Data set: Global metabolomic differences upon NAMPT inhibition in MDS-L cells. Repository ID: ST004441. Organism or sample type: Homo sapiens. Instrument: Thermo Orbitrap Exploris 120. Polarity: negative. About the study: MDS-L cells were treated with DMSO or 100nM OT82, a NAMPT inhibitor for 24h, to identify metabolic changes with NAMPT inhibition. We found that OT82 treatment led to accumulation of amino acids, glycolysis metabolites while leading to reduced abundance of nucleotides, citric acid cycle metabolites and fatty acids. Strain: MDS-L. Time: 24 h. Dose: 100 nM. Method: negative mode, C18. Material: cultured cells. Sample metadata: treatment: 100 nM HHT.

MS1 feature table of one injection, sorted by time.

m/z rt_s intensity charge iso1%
232.944 54 3.0e4 - -
340.916 54 2.9e4 - -
164.896 54 2.9e4 - -
162.960 55 1.1e5 - -
220.945 55 9.7e4 - -
206.929 55 6.2e4 - -
178.934 55 3.4e4 - -
376.907 55 3.2e4 - -
156.925 55 3.0e4 - -
280.895 55 3.0e4 - -
240.947 55 5.0e4 - -
296.919 55 3.7e4 - -
142.949 55 3.1e4 - -
122.968 55 3.0e4 - -
326.901 55 2.8e4 - -
180.926 55 8.7e4 - -
118.952 55 5.2e4 - -
136.962 55 4.0e4 - -
368.894 56 2.8e4 - -
128.960 56 3.7e4 - -
204.913 56 3.0e4 - -
98.967 56 2.9e4 - -
100.965 56 2.8e4 - -
216.928 57 3.8e4 - -
159.894 57 4.3e4 - -
143.035 57 4.0e4 - -
78.959 57 2.4e5 - -
94.925 58 1.2e5 - -
162.893 58 6.6e4 - -
154.928 58 8.8e4 - -
87.009 58 8.4e4 - -
124.040 58 8.2e4 - -
102.957 58 1.9e5 - -
168.067 58 2.9e4 - -
110.025 58 2.8e4 - -
195.906 59 5.0e4 - -
92.928 59 2.0e5 - -
74.025 60 1.5e5 - -
102.957 60 1.8e5 - -
68.014 60 1.5e5 - -
156.895 60 3.9e4 - -
143.035 60 3.0e4 - -
209.046 61 3.6e4 - -
129.056 61 1.5e5 - -
194.906 62 3.2e5 - -
87.020 62 3.2e4 - -
187.010 62 1.3e5 - -
316.979 63 7.6e4 - -
318.974 63 3.3e4 - -
134.895 63 3.8e5 - -
136.892 63 1.3e5 - -
302.963 63 6.7e4 - -
161.894 63 2.8e4 - -
102.957 63 1.7e5 - -
147.959 63 1.5e5 - -
172.994 63 4.6e4 - -
128.961 63 4.3e4 - -
202.026 63 3.1e4 - -
192.965 63 3.4e4 - -
203.023 63 3.2e4 - -
84.009 63 3.2e4 - -
94.030 63 3.0e4 - -
178.966 63 2.9e4 - -
109.041 64 6.9e4 - -
201.026 64 1.9e5 - -
307.112 64 1.0e5 - -
121.030 64 9.7e4 - -
135.895 64 4.8e4 - -
299.006 64 4.1e4 - -
210.931 64 4.1e4 - -
127.040 64 3.2e4 - -
74.025 64 1.6e5 - -
124.040 64 8.5e4 - -
68.014 65 1.5e5 - -
212.910 66 3.5e4 - -
384.966 66 2.9e4 - -
95.025 66 6.4e4 - -
74.025 66 1.6e5 - -
126.905 66 7.2e4 - -
236.971 67 3.7e5 - -
121.030 67 1.0e5 - -
96.960 67 1.2e5 - -
117.929 68 1.3e5 - -
94.925 68 9.8e4 - -
284.991 68 4.2e4 - -
160.977 68 4.5e4 - -
202.987 68 3.6e5 - -
164.072 68 1.9e5 - -
147.959 68 1.6e5 - -
249.985 68 3.1e4 - -
97.041 69 8.3e4 - -
109.041 69 6.9e4 - -
174.992 69 6.8e4 - -
143.035 69 3.2e4 - -
84.991 70 1.4e5 - -
178.966 70 3.0e4 - -
127.040 70 2.9e4 - -
143.035 70 2.8e4 - -
188.972 70 1.3e5 - -
201.026 70 1.1e5 - -
